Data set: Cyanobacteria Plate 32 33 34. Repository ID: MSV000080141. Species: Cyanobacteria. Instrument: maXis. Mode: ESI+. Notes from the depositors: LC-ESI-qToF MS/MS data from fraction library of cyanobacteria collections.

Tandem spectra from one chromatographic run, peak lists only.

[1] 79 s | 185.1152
105.9823  6.0
113.9889  6.2
114.9856  40.2
115.9797  13.6
116.9080  11.3
123.9914  47.9
124.9917  12.6
132.9959  11.4
134.9186  29.7
143.9909  6.6
144.9875  100.0
145.9835  20.2
146.9832  5.7
149.9430  10.5
150.9476  13.0
152.9306  18.5
167.9516  11.9
168.9583  12.2

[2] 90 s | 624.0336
245.9431  4.7
393.9652  7.3
455.9873  5.1
476.9931  4.2
540.0100  13.4
558.0196  4.7
622.0294  100.0
624.0270  6.5

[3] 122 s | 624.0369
274.9387  5.8
349.9577  5.8
351.9637  6.3
393.9708  20.3
395.9581  4.6
413.9756  7.2
455.9909  9.0
475.9822  4.1
477.9909  4.4
540.0088  15.7
541.0045  4.0
558.0179  9.2
622.0311  100.0

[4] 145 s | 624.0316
269.9348  4.9
331.9556  4.6
351.9592  6.8
393.9667  4.5
413.9717  5.1
415.9776  6.5
455.9849  5.7
477.9868  8.3
540.0051  17.6
558.0213  7.7
622.0291  100.0

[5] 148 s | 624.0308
269.9367  5.2
329.9557  8.2
333.9472  6.4
351.9576  5.7
393.9628  4.4
413.9766  4.7
415.9747  5.2
455.9885  6.0
475.9923  9.0
477.9878  6.8
540.0062  12.4
558.0200  4.6
622.0295  100.0

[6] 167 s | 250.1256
105.0706  2.6
107.0859  8.4
114.0350  5.3
131.0840  3.6
135.0819  3.1
140.0517  4.1
151.0587  5.7
152.0556  6.0
166.0662  3.1
181.0901  7.6
182.1010  2.7
235.0605  3.8
250.1263  100.0

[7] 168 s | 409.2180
107.0888  7.5
109.0991  8.9
133.1023  5.7
135.1169  8.3
163.0079  6.0
171.1072  5.5
177.0902  6.2
179.1067  35.4
180.1090  7.7
192.0774  5.7
197.1170  100.0
198.1214  10.8
214.1439  6.8
224.1085  13.3
247.0892  6.1
374.2093  5.4
376.1992  5.9
390.2106  10.6
392.2278  13.4
393.2311  9.7
394.2368  7.0
409.2172  15.3

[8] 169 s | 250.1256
99.0237  5.1
100.0274  5.6
116.0535  7.3
117.0711  5.7
147.0795  8.4
149.0408  4.9
152.0526  7.2
154.0741  5.6
162.0494  5.3
163.0731  5.1
171.0772  8.2
171.1102  4.8
172.0985  5.9
193.0838  17.9
231.1345  8.6
250.1254  100.0

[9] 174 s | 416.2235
107.0525  7.7
123.0796  4.9
143.0851  4.8
185.1176  7.2
191.1063  4.3
223.1027  4.4
316.1337  5.1
357.1671  4.9
414.2032  14.2
416.2227  100.0

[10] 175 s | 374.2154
105.0713  13.8
107.0891  9.3
109.0652  9.1
109.1010  9.2
117.0700  10.2
119.0838  10.0
131.0866  15.5
133.0988  8.8
145.0990  13.1
150.1019  8.9
152.0551  9.7
153.0895  8.2
159.1199  9.4
161.0961  9.9
180.0926  8.1
203.0772  10.1
204.0824  8.3
247.0889  9.4
290.1577  13.7
317.1704  8.8
356.1944  14.0
374.2148  100.0

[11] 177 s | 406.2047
97.0108  5.9
99.0262  6.2
109.1000  7.9
113.0411  5.2
141.0616  6.0
163.0588  5.0
166.0688  6.0
178.0683  8.6
180.0807  5.8
192.0817  5.0
222.0921  5.3
224.1114  5.6
240.1076  6.1
252.1067  9.1
266.1204  8.0
288.1387  5.6
358.1880  6.7
372.1995  6.8
374.2097  6.1
388.1961  8.5
390.2097  7.2
406.2044  100.0

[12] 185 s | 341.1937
135.0825  3.6
136.0865  4.1
152.1066  5.7
188.0577  3.5
189.0479  5.7
242.1301  6.8
262.1543  5.2
263.1239  7.2
281.2219  18.4
282.2289  6.2
341.1933  100.0
